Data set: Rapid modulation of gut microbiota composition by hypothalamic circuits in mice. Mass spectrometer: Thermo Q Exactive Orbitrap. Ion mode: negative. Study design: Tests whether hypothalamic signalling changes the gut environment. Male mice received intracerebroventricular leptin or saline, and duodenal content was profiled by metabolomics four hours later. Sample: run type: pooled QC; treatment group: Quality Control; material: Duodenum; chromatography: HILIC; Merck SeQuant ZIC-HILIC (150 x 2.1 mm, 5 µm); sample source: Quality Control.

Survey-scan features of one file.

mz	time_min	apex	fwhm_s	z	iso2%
172.099	14.68	3.3e4	45	-	-
312.026	14.68	2.6e4	23	-	-
91.028	14.73	3.8e5	58	-	-
235.926	14.73	5.4e4	32	-	-
255.010	14.73	4.6e4	23	-	-
155.875	14.73	2.8e4	29	-	-
267.146	14.78	2.1e5	13	-	-
220.033	14.78	5.7e4	23	-	-
306.042	14.78	4.1e4	23	-	-
325.239	14.78	3.5e4	48	-	-
245.054	14.84	3.4e5	29	-	-
296.052	14.84	2.7e5	29	-	-
296.982	14.84	7.4e4	48	-	-
78.959	14.84	2.4e4	16	-	-
90.981	14.89	4.3e5	45	-	-
129.977	14.89	2.6e5	16	-	-
114.991	14.89	4.5e4	87	-	-
286.022	14.89	4.3e4	23	-	-
248.922	14.95	2.4e5	16	-	-
132.068	14.95	4.1e4	187	-	-
118.006	14.95	3.3e4	39	-	-
348.014	15.00	6.4e4	19	-	-
143.073	15.00	2.7e4	84	-	-
182.924	15.00	2.1e4	36	-	-
195.928	15.05	6.6e5	10	-	-
196.932	15.05	6.2e5	10	-	-
314.877	15.05	3.6e5	13	-	-
377.993	15.05	2.5e5	13	-	-
280.026	15.05	2.5e5	26	-	-
98.965	15.05	1.2e5	13	-	-
232.884	15.05	1.1e5	16	-	-
97.960	15.05	9.4e4	16	-	-
246.988	15.05	7.9e4	42	-	-
295.228	15.05	4.3e4	32	-	-
269.088	15.05	3.6e4	97	-	-
243.062	15.05	2.9e4	29	-	-
134.048	15.11	7.2e5	585	-	-
174.938	15.11	5.8e5	13	-	-
144.031	15.11	2.7e5	13	-	-
336.859	15.11	2.0e5	13	-	-
121.031	15.11	1.8e5	219	-	-
218.906	15.11	1.1e5	13	-	-
118.024	15.11	4.8e4	23	-	-
90.977	15.11	3.6e4	19	-	-
90.911	15.11	3.5e4	48	-	-
237.888	15.16	2.9e5	16	-	-
187.943	15.16	1.8e5	36	-	-
238.892	15.16	1.1e5	16	-	-
229.938	15.16	9.0e4	36	-	-
91.023	15.16	7.5e4	19	-	-
270.925	15.16	4.5e4	16	-	-
164.949	15.22	4.8e5	32	-	-
124.985	15.22	1.8e5	26	-	-
232.932	15.22	1.4e5	36	-	-
159.966	15.22	9.4e4	36	-	-
88.989	15.22	8.3e4	45	-	-
286.188	15.22	8.1e4	16	-	-
88.005	15.22	5.4e4	71	-	-
267.953	15.22	5.1e4	36	-	-
216.919	15.22	3.9e4	13	-	-
390.870	15.22	3.5e4	26	-	-
181.939	15.27	3.6e5	26	-	-
248.922	15.27	3.4e5	26	-	-
195.052	15.27	2.7e5	23	-	-
175.026	15.27	1.2e5	61	-	-
154.920	15.27	9.8e4	26	-	-
96.010	15.27	7.9e4	216	-	-
186.930	15.27	7.2e4	39	-	-
255.822	15.27	7.1e4	16	-	-
257.819	15.27	5.6e4	51	-	-
210.941	15.27	5.4e4	29	-	-
254.917	15.27	5.2e4	26	-	-
61.990	15.27	4.5e4	29	-	-
82.955	15.27	4.4e4	45	-	-
134.001	15.27	4.0e4	39	-	-
264.872	15.27	3.7e4	29	-	-
116.037	15.32	2.9e5	64	-	-
185.058	15.32	6.9e4	74	-	-
243.899	15.32	6.4e4	48	-	-
171.007	15.32	4.6e4	29	-	-
227.141	15.32	3.7e4	42	-	-
141.021	15.32	3.4e4	35	-	-
200.094	15.32	2.5e4	16	-	-
311.223	15.32	2.4e4	29	-	-
216.877	15.38	2.9e5	48	-	-
325.239	15.38	3.7e4	58	-	-
221.903	15.38	3.4e4	19	-	-
142.052	15.43	2.5e5	48	-	-
174.042	15.43	7.4e4	74	-	-
181.038	15.43	5.6e4	52	-	-
172.099	15.43	3.7e4	42	-	-
178.978	15.43	3.5e4	52	-	-
245.895	15.43	3.4e4	35	-	-
114.021	15.43	2.8e4	35	-	-
91.028	15.48	4.2e5	22	-	-
201.125	15.48	9.3e4	19	-	-
164.936	15.48	2.6e4	22	-	-
178.052	15.48	2.6e4	16	-	-
258.182	15.54	2.3e5	16	-	-
90.995	15.54	1.4e5	61	-	-
91.015	15.54	1.3e5	68	-	-
141.869	15.54	8.1e4	48	-	-
63.993	15.54	8.0e4	80	-	-
315.204	15.54	6.7e4	26	-	-
450.285	15.54	3.8e4	26	-	-
157.013	15.59	1.2e5	42	-	-
90.986	15.59	8.2e4	68	-	-
254.015	15.59	5.4e4	55	-	-
144.047	15.59	3.8e4	42	-	-
294.953	15.64	5.9e4	26	-	-
186.898	15.64	5.5e4	32	-	-
188.896	15.64	2.9e4	26	-	-
240.911	15.64	2.8e4	58	-	-
90.981	15.70	3.5e5	16	-	-
68.996	15.70	3.1e5	26	-	-
164.958	15.70	7.0e4	55	-	-
130.985	15.70	6.8e4	51	-	-
172.869	15.70	5.1e4	29	-	-
62.985	15.70	4.3e4	58	-	-
152.997	15.70	3.6e4	90	-	-
159.880	15.75	2.1e5	45	-	-
170.872	15.75	5.7e4	38	-	-
243.956	15.75	4.4e4	38	-	-
90.934	15.75	4.0e4	32	-	-
84.944	15.75	3.8e4	32	-	-
224.042	15.75	3.2e4	45	-	-
666.164	15.75	2.6e4	35	-	-
180.974	15.80	1.3e5	55	-	-
226.967	15.80	1.2e5	42	-	-
175.970	15.80	1.1e5	35	-	-
160.977	15.80	1.1e5	45	-	-
253.131	15.80	9.8e4	13	-	-
158.848	15.80	9.2e4	48	-	-
212.885	15.80	6.4e4	48	-	-
166.834	15.80	5.4e4	38	-	-
203.005	15.80	4.8e4	35	-	-
69.010	15.80	4.5e4	80	-	-
169.063	15.80	2.9e4	29	-	-
304.236	15.80	2.1e4	29	-	-
164.837	15.86	5.1e5	48	-	-
91.027	15.86	4.5e5	26	-	-
191.856	15.86	2.4e5	48	-	-
185.867	15.86	1.5e5	48	-	-
258.916	15.86	6.5e4	67	-	-
143.866	15.86	4.9e4	35	-	-
192.960	15.86	4.3e4	26	-	-
359.230	15.86	4.2e4	29	-	-
162.984	15.86	3.4e4	55	-	-
241.899	15.91	1.4e5	51	-	-
159.980	15.91	9.1e4	64	-	-
229.005	15.91	9.0e4	116	-	-
197.890	15.91	5.5e4	42	-	-
345.215	15.91	5.2e4	32	-	-
153.032	15.91	3.3e4	22	-	-
91.042	15.91	3.1e4	16	-	-
161.877	15.96	1.5e5	45	-	-
182.998	15.96	1.2e5	148	-	-
102.958	15.96	1.2e5	45	-	-
209.950	15.96	9.7e4	26	-	-
92.011	15.96	8.9e4	161	-	-
147.964	15.96	6.3e4	22	-	-
173.058	15.96	4.9e4	151	-	-
258.182	16.02	2.0e5	22	-	-
84.010	16.02	4.1e4	51	-	-
257.071	16.07	1.1e5	13	-	-
178.978	16.07	4.3e4	16	-	-
220.963	16.07	2.8e4	39	-	-
114.021	16.07	2.8e4	19	-	-
318.143	16.13	4.4e5	13	-	-
190.040	16.13	1.7e5	13	-	-
212.022	16.13	1.0e5	16	-	-
91.018	16.13	9.9e4	42	-	-
137.037	16.13	7.0e4	67	-	-
140.037	16.13	5.7e4	87	-	-
253.987	16.13	5.5e4	16	-	-
159.067	16.13	4.9e4	42	-	-
177.041	16.13	3.7e4	58	-	-
239.078	16.13	3.0e4	32	-	-
222.050	16.18	3.8e5	16	-	-
239.040	16.18	3.6e5	16	-	-
231.061	16.18	2.2e5	19	-	-
162.071	16.18	2.2e5	13	-	-
273.020	16.18	2.2e5	16	-	-
248.051	16.18	1.9e5	16	-	-
327.155	16.18	1.4e5	13	-	-
199.051	16.18	9.5e4	13	-	-
274.011	16.18	7.7e4	13	-	-
92.035	16.18	6.4e4	71	-	-
221.033	16.18	6.2e4	16	-	-
235.926	16.18	3.8e4	90	-	-
295.228	16.18	3.6e4	39	-	-
155.000	16.18	3.4e4	80	-	-
84.991	16.18	2.9e4	32	-	-
228.999	16.23	1.9e5	61	-	-
137.047	16.23	4.8e4	64	-	-
313.098	16.23	4.8e4	145	-	-
116.908	16.23	3.7e4	22	-	-
248.078	16.29	2.6e4	36	-	-
90.981	16.34	4.3e5	48	-	-
119.948	16.34	2.7e5	19	-	-
192.068	16.34	5.4e4	26	-	-
170.047	16.34	3.8e4	42	-	-
172.099	16.34	3.4e4	58	-	-
254.015	16.39	6.6e4	35	-	-
146.925	16.39	5.5e4	87	-	-
229.938	16.39	4.3e4	32	-	-
68.994	16.39	3.5e4	23	-	-
142.983	16.45	5.6e4	103	-	-
117.057	16.45	5.3e4	222	-	-
241.092	16.50	2.9e5	16	-	-
219.110	16.50	2.9e5	13	-	-
131.084	16.50	2.4e5	13	-	-
236.100	16.50	2.1e5	16	-	-
229.119	16.50	1.7e5	13	-	-
533.105	16.50	1.4e5	16	-	-
251.100	16.50	1.2e5	16	-	-
246.108	16.50	1.1e5	16	-	-
258.082	16.50	9.8e4	16	-	-
209.082	16.50	9.5e4	13	-	-
113.001	16.50	6.9e4	527	-	-
345.215	16.50	6.2e4	26	-	-
90.985	16.50	5.4e4	51	-	-
91.098	16.50	3.9e4	23	-	-
144.993	16.50	3.7e4	80	-	-
185.013	16.56	8.1e4	23	-	-
309.079	16.56	6.2e4	19	-	-
192.035	16.61	4.1e4	132	-	-
183.005	16.61	3.1e4	32	-	-
188.950	16.61	2.7e4	19	-	-
61.990	16.61	2.4e4	19	-	-
90.981	16.66	4.2e5	74	-	-
182.998	16.66	1.1e5	212	-	-
243.062	16.66	3.2e4	68	-	-
185.094	16.66	3.1e4	42	-	-
248.922	16.72	1.6e5	19	-	-
143.036	16.72	4.5e4	96	-	-
84.944	16.72	4.3e4	32	-	-
178.978	16.72	3.9e4	19	-	-
168.079	16.72	3.2e4	26	-	-
214.881	16.77	6.5e5	16	-	-
164.837	16.77	4.3e5	13	-	-
68.996	16.77	3.3e5	32	-	-
216.877	16.77	2.8e5	16	-	-
191.856	16.77	2.3e5	19	-	-
185.867	16.77	1.4e5	13	-	-
241.899	16.77	1.4e5	13	-	-
197.890	16.77	5.4e4	13	-	-
239.078	16.77	5.1e4	16	-	-
346.056	16.77	3.4e4	29	-	-
139.005	16.77	3.4e4	51	-	-
91.011	16.82	1.8e5	10	-	-
568.310	16.82	5.8e4	19	-	-
190.019	16.82	5.5e4	29	-	-
118.905	16.82	4.9e4	158	-	-
210.932	16.82	4.5e4	71	-	-
135.052	16.82	4.0e4	42	-	-
116.909	16.82	3.9e4	26	-	-
304.236	16.82	3.1e4	45	-	-
208.935	16.88	1.1e5	58	-	-
172.959	16.88	7.5e4	100	-	-
313.931	16.88	5.9e4	26	-	-
236.954	16.88	5.8e4	67	-	-
88.005	16.88	5.2e4	48	-	-
213.911	16.88	3.9e4	55	-	-
91.027	16.93	3.8e5	32	-	-
88.989	16.93	5.5e4	106	-	-
235.954	16.98	4.9e5	61	-	-
145.099	16.98	2.0e5	16	-	-
153.114	16.98	9.7e4	13	-	-
68.996	17.04	3.2e5	19	-	-
262.989	17.04	5.1e4	32	-	-
237.951	17.04	4.8e4	42	-	-
217.992	17.04	4.2e4	55	-	-
143.073	17.04	3.8e4	16	-	-
157.977	17.09	1.5e5	177	-	-
225.100	17.09	1.4e5	19	-	-
229.938	17.09	4.2e4	19	-	-
467.301	17.09	3.7e4	58	-	-
162.984	17.09	2.8e4	26	-	-
255.110	17.20	1.5e5	13	-	-
144.993	17.20	3.5e4	26	-	-
780.220	17.20	3.3e4	35	-	-
228.999	17.25	1.7e5	29	-	-
245.054	17.25	3.9e4	26	-	-
209.067	17.30	2.5e5	23	-	-
130.089	17.30	1.4e5	19	-	-
158.980	17.30	1.3e5	113	-	-
182.981	17.30	1.1e5	45	-	-
179.057	17.30	1.0e5	19	-	-
91.991	17.30	8.0e4	39	-	-
226.065	17.30	7.1e4	80	-	-
151.062	17.30	5.7e4	39	-	-
82.947	17.30	5.0e4	32	-	-
146.973	17.30	4.6e4	64	-	-
239.078	17.30	4.4e4	26	-	-
142.997	17.30	3.2e4	23	-	-
229.006	17.36	8.6e4	103	-	-
192.068	17.36	7.6e4	36	-	-
173.094	17.36	5.7e4	71	-	-
74.025	17.36	4.1e4	100	-	-
112.042	17.36	4.0e4	16	-	-
144.047	17.36	3.8e4	67	-	-
69.009	17.36	3.8e4	51	-	-
90.983	17.41	2.6e5	13	-	-
401.291	17.41	5.1e4	23	-	-
116.909	17.41	2.9e4	23	-	-
90.981	17.52	5.0e5	61	-	-
159.973	17.52	7.9e4	151	-	-
92.035	17.57	6.3e4	84	-	-
91.027	17.63	4.3e5	16	-	-
268.105	17.63	6.4e4	19	-	-
237.951	17.63	5.0e4	23	-	-
214.954	17.63	2.5e4	39	-	-
164.958	17.68	8.8e4	71	-	-
109.042	17.68	7.9e4	225	-	-
211.084	17.68	7.0e4	23	-	-
134.051	17.68	4.2e4	26	-	-
182.898	17.68	3.6e4	48	-	-
450.286	17.68	3.4e4	103	-	-
172.099	17.68	3.0e4	29	-	-
147.971	17.68	2.8e4	16	-	-
143.073	17.68	2.8e4	23	-	-
116.037	17.74	2.5e5	52	-	-
102.021	17.74	2.4e5	32	-	-
156.068	17.74	5.5e4	52	-	-
159.067	17.74	4.3e4	55	-	-
91.098	17.74	4.3e4	35	-	-
160.063	17.74	4.2e4	48	-	-
146.925	17.74	4.0e4	106	-	-
316.948	17.74	2.5e4	23	-	-
241.094	17.79	8.4e4	23	-	-
146.973	17.79	5.9e4	42	-	-
170.945	17.79	5.7e4	138	-	-
313.099	17.79	5.2e4	58	-	-
68.996	17.84	3.2e5	19	-	-
181.939	17.84	1.4e5	203	-	-
229.006	17.84	8.4e4	39	-	-
185.094	17.84	5.8e4	80	-	-
131.048	17.84	4.8e4	129	-	-
144.993	17.84	3.7e4	13	-	-
295.228	17.84	3.5e4	61	-	-
73.030	17.84	3.1e4	35	-	-
236.954	17.84	2.9e4	23	-	-
229.006	17.90	6.7e4	19	-	-
143.036	17.90	3.8e4	61	-	-
90.935	17.90	3.2e4	32	-	-
90.987	17.95	9.3e4	19	-	-
313.239	17.95	9.0e4	45	-	-
136.036	17.95	7.8e4	74	-	-
346.056	17.95	4.9e4	26	-	-
297.114	17.95	3.7e4	29	-	-
115.016	17.95	3.6e4	42	-	-
343.894	17.95	3.4e4	26	-	-
213.125	17.95	3.2e4	39	-	-
199.110	17.95	2.8e4	26	-	-
187.110	18.00	7.7e4	19	-	-
245.895	18.00	7.0e4	58	-	-
174.042	18.00	5.0e4	45	-	-
238.932	18.00	4.5e4	93	-	-
90.995	18.06	1.7e5	13	-	-
119.036	18.06	5.3e4	42	-	-
142.997	18.06	2.5e4	32	-	-
213.911	18.11	3.1e4	32	-	-
375.276	18.16	1.0e5	23	-	-
210.868	18.16	3.0e4	64	-	-
91.027	18.22	3.3e5	58	-	-
68.996	18.22	3.1e5	35	-	-
71.014	18.22	2.0e5	405	-	-
92.975	18.22	1.3e5	167	-	-
118.905	18.22	4.3e4	29	-	-
88.005	18.22	4.2e4	23	-	-
142.976	18.22	3.1e4	42	-	-
216.136	18.27	1.7e5	13	-	-
229.006	18.27	6.9e4	38	-	-
188.950	18.27	4.7e4	61	-	-
239.078	18.27	3.9e4	39	-	-
178.978	18.27	3.8e4	80	-	-
154.929	18.27	3.8e4	58	-	-
248.960	18.33	9.1e4	199	-	-
181.948	18.33	7.9e4	145	-	-
75.009	18.43	4.3e5	467	-	-
246.146	18.43	2.1e5	13	-	-
188.934	18.43	3.9e4	87	-	-
239.904	18.43	3.0e4	32	-	-
126.021	18.49	5.3e4	32	-	-
217.992	18.49	2.8e4	38	-	-
146.940	18.54	1.9e5	267	-	-
182.981	18.54	9.6e4	71	-	-
228.983	18.54	6.7e4	19	-	-
202.121	18.54	5.5e4	13	-	-
159.067	18.54	4.0e4	45	-	-
780.237	18.54	3.3e4	16	-	-
214.954	18.54	3.1e4	67	-	-
200.094	18.54	2.6e4	29	-	-
159.966	18.59	4.8e4	109	-	-
91.027	18.70	4.5e5	19	-	-
209.067	18.70	2.5e5	13	-	-
148.045	18.70	1.6e5	64	-	-
193.036	18.70	8.4e4	64	-	-
90.984	18.70	7.3e4	26	-	-
